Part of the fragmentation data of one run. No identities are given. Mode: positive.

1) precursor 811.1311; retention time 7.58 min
below 5% at m/z 605.5443,793.6495.
5-20% at m/z 627.5295,628.5332,751.5194,752.5300,788.6141.
above 20% of base peak at m/z 184.0734.

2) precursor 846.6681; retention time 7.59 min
5-20% at m/z 184.0734.
above 20% of base peak at m/z 788.6127.

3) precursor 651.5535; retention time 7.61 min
below 5% at m/z 317.2459.
5-20% at m/z 59.0634,261.2196,262.2247,616.5014.
above 20% of base peak at m/z 355.2831,356.2867,461.3593,462.3637,489.3933,490.3966,634.5074.

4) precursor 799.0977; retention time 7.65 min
5-20% at m/z 786.5997,788.6140,789.6136,799.1053.
above 20% of base peak at m/z 184.0734.

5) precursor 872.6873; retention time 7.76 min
5-20% at m/z 184.0731.
above 20% of base peak at m/z 814.6268.

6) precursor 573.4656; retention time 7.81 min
5-20% at m/z 59.0749,371.3646,556.4128.
above 20% of base peak at m/z 59.0633,573.4649.

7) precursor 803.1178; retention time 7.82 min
below 5% at m/z 184.0993.
5-20% at m/z 186.0766,413.2683,661.5542,662.5474,759.5388,760.5333,760.6147,762.5641,782.5693,784.5798,794.5933,796.6498,799.6562,799.6911,800.6912.
above 20% of base peak at m/z 184.0739,185.0757,795.6260,803.1121.

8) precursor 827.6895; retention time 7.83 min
below 5% at m/z 630.6315,644.6010,759.5212,817.6641,821.6742,822.6531.
5-20% at m/z 186.0738,263.2527,617.5959,628.6044,631.6207,646.6103,647.6070,647.6272,762.5700,768.4946,768.5416,769.6096,771.5640,792.6794,808.5630,809.6957,810.5502,819.6946,821.6495.
above 20% of base peak at m/z 184.0736,185.0774,629.6060,809.6688.

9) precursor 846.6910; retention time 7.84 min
5-20% at m/z 184.0734,787.5603.
above 20% of base peak at m/z 788.6139.

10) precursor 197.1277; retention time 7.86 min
below 5% at m/z 70.0661,180.1072.
5-20% at m/z 57.0748,95.0624,113.0473,113.9586,137.0948.
above 20% of base peak at m/z 113.0356,114.9544,141.0909,155.0813,155.1148,155.9802,197.1269.

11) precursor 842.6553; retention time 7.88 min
below 5% at m/z 185.0749,813.6750,824.6914.
5-20% at m/z 184.0731,784.5826.
above 20% of base peak at m/z 786.5978,842.6547.

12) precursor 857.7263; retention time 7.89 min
below 5% at m/z 792.5490.
5-20% at m/z 385.2773,386.2746,813.6761.
above 20% of base peak at m/z 184.0741,799.6634.

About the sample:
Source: Homo sapiens
Clinical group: Sudden Infant Death Syndrome
Material: postmortem serum
Method: positive mode
Dataset: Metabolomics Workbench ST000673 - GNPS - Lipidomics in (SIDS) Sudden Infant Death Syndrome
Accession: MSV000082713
